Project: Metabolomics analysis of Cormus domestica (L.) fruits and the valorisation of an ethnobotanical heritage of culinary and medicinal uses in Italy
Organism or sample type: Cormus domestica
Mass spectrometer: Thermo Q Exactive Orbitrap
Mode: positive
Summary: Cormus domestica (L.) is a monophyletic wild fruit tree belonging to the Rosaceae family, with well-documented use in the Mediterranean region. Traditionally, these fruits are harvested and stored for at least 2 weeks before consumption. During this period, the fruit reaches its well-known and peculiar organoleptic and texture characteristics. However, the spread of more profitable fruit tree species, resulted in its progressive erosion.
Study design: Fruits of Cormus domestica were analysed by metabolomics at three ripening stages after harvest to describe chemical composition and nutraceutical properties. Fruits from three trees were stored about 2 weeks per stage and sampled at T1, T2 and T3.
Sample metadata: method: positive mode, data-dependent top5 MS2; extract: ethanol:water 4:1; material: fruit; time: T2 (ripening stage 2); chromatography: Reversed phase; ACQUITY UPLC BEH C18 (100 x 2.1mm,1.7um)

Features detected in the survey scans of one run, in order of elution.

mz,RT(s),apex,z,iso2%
81.2769,31,9.8e5,-,-
161.0806,31,9.6e5,-,-
209.0806,31,9.3e5,-,-
208.0811,31,8.6e5,-,-
106.0497,31,7.0e6,-,-
189.0757,31,6.9e6,-,-
207.0860,31,6.5e6,-,-
72.0806,31,6.2e6,-,-
460.2021,31,5.2e6,-,-
171.0648,31,4.5e6,-,-
162.0758,31,4.4e6,-,-
522.2023,31,4.4e6,-,-
228.1438,31,4.3e6,-,-
135.0649,31,4.1e6,-,-
200.1125,31,3.5e6,-,-
235.0809,31,3.1e6,-,-
173.0442,31,3.1e6,-,-
155.0700,31,2.8e6,-,-
75.0439,31,2.8e6,-,-
71.0126,31,2.3e6,-,-
195.0860,31,2.2e6,-,-
290.0760,31,1.9e6,-,-
123.0650,31,1.7e6,-,-
215.0911,31,1.5e6,-,-
179.0700,31,1.5e6,-,-
441.1233,31,1.4e6,-,-
150.0759,31,1.2e6,-,-
237.0964,31,1.2e6,-,-
293.0864,31,9.8e5,-,-
388.1808,32,7.3e6,-,-
71.0490,32,5.6e6,-,-
131.0700,32,5.3e6,-,-
173.0807,32,3.6e6,-,-
131.0336,32,3.6e6,-,-
127.0340,32,3.5e6,-,-
148.0424,32,3.3e6,-,-
343.1230,32,2.1e6,-,-
253.0913,32,1.6e6,-,-
95.0490,32,1.5e6,-,-
282.0896,32,1.4e6,-,-
149.0805,32,1.2e6,-,-
179.0335,32,9.6e5,-,-
74.0599,32,9.5e5,-,-
158.0445,32,9.5e5,-,-
149.0232,32,7.5e5,-,-
261.0602,33,5.4e6,-,-
141.0179,33,2.7e6,-,-
256.1386,33,1.8e6,-,-
245.1282,33,1.8e6,-,-
145.0447,33,1.7e6,-,-
393.1360,33,1.7e6,-,-
197.1283,33,1.1e6,-,-
181.0702,33,1.0e6,-,-
328.1597,33,9.8e5,-,-
109.0646,33,8.6e5,-,-
156.1017,33,8.4e5,-,-
233.0626,34,6.6e6,-,-
321.0789,34,4.7e6,-,-
191.0911,34,4.2e6,-,-
330.1390,34,3.6e6,-,-
155.0337,34,2.2e6,-,-
316.1235,34,2.2e6,-,-
192.0500,34,1.6e6,-,-
344.1546,34,1.6e6,-,-
256.1023,34,1.2e6,-,-
83.0126,34,1.2e6,-,-
115.0500,34,1.2e6,-,-
162.0395,34,9.9e5,-,-
296.0973,34,9.6e5,-,-
130.0497,34,6.1e6,-,-
305.0861,34,4.7e6,1,-
174.1122,34,3.5e6,-,-
335.0944,34,3.5e6,-,-
135.0285,34,3.1e6,-,-
159.0285,34,2.6e6,-,-
197.1016,34,2.6e6,-,-
123.0550,34,2.5e6,-,-
212.1125,34,2.2e6,-,-
411.1469,34,1.9e6,-,-
287.0756,34,1.9e6,-,-
152.0550,34,1.9e6,-,-
172.9844,34,1.4e6,-,-
231.0473,34,1.4e6,-,-
340.1233,34,1.3e6,-,-
368.0032,34,1.2e6,-,-
74.0963,34,9.9e5,-,-
345.0788,34,9.6e5,-,-
222.1122,34,9.1e5,-,-
128.1067,34,8.1e5,-,-
268.1387,35,3.5e6,-,-
240.1437,35,3.2e6,-,-
240.1073,35,3.0e6,-,-
238.1281,35,2.9e6,-,-
219.0848,35,2.6e6,-,-
321.9614,35,2.2e6,-,-
173.0446,35,1.7e6,-,-
662.2130,35,1.5e6,-,-
293.0081,35,1.4e6,-,-
170.0419,35,1.2e6,-,-
300.1285,35,1.1e6,-,-
231.0263,35,1.1e6,-,-
404.1757,35,8.1e5,-,-
277.9715,35,8.1e5,-,-
107.0701,36,5.1e6,-,-
492.1916,36,2.9e6,1,-
409.1311,36,2.3e6,-,-
270.1544,36,1.5e6,-,-
340.1598,36,1.2e6,-,-
667.1687,36,1.2e6,-,-
314.1805,36,1.1e6,-,-
196.0814,36,1.0e6,-,-
379.9667,36,9.6e5,-,-
177.0388,36,7.9e5,-,-
312.1650,36,6.4e5,-,-
326.1805,37,2.9e6,-,-
307.0949,37,6.9e5,-,-
342.1755,37,7.1e5,-,-
291.1047,38,7.0e6,1,-
377.0686,38,1.5e6,-,-
372.1133,38,1.0e6,-,-
351.0705,38,7.5e5,-,-
286.1494,38,7.4e5,-,-
178.9847,38,6.4e5,-,-
161.0119,39,2.3e6,-,-
176.9843,39,2.0e6,-,-
99.0414,39,1.7e6,-,-
184.9784,39,1.5e6,-,-
152.0471,39,1.4e6,-,-
186.9752,39,8.7e5,-,-
123.0472,40,4.1e6,-,-
201.0365,40,1.4e6,-,-
395.0791,40,1.4e6,-,-
105.0367,40,1.1e6,-,-
222.0605,40,7.5e6,1,-
227.0158,40,7.5e6,1,-
169.0129,40,2.3e6,-,-
187.0235,40,8.9e5,-,-
256.0785,40,7.9e5,-,-
206.0258,40,7.4e5,-,-
242.9899,40,6.7e5,-,-
410.0501,41,1.6e6,-,-
454.0398,41,1.6e6,-,-
344.0907,41,7.3e5,-,-
257.2473,41,6.4e5,-,-
111.0075,42,7.4e6,-,-
423.1104,42,6.5e6,1,-
157.0130,42,6.2e6,-,-
230.9899,42,5.6e6,-,-
407.0428,42,4.2e6,1,-
238.0917,42,3.3e6,-,-
164.0539,42,1.7e6,-,-
455.0477,42,1.7e6,-,-
176.0551,42,1.5e6,-,-
220.0412,42,1.5e6,-,-
316.0549,42,1.5e6,-,-
303.0683,42,1.5e6,-,-
283.2631,42,1.1e6,-,-
463.0422,42,1.1e6,-,-
255.2316,42,1.0e6,-,-
212.0074,42,1.0e6,-,-
409.0188,42,9.5e5,-,-
256.1288,42,9.2e5,-,-
457.0479,42,8.3e5,-,-
445.0449,42,8.2e5,-,-
462.0424,42,7.8e5,-,-
461.1128,42,7.3e5,-,-
120.0654,42,7.0e5,-,-
276.9864,42,6.4e5,-,-
273.0214,43,5.8e6,1,-
241.1543,43,4.2e6,1,-
228.0838,43,2.2e6,-,-
437.9723,43,1.9e6,1,-
349.1102,43,1.7e6,-,-
284.1701,43,1.3e6,-,-
324.0887,43,1.1e6,-,-
426.0085,43,9.7e5,-,-
121.0394,43,8.9e5,-,-
198.0369,43,8.5e5,-,-
348.1287,43,8.2e5,-,-
189.0391,43,6.8e5,-,-
331.0995,43,6.6e5,-,-
268.0660,43,3.2e6,-,-
302.0867,43,1.5e6,-,-
332.1337,43,1.3e6,-,-
291.9510,43,1.1e6,-,-
116.0527,43,9.0e5,-,-
239.1120,43,7.7e5,-,-
425.0861,43,7.0e5,-,-
157.0862,43,6.5e5,-,-
271.2629,43,6.4e5,-,-
314.1443,44,1.9e6,-,-
312.1286,44,1.2e6,-,-
204.1341,44,7.9e5,-,-
157.0469,45,7.0e6,1,-
176.1279,45,2.1e6,-,-
390.1367,45,1.7e6,-,-
265.0229,45,1.3e6,-,-
150.9686,45,1.2e6,-,-
280.9953,45,1.0e6,-,-
317.0205,45,8.2e5,-,-
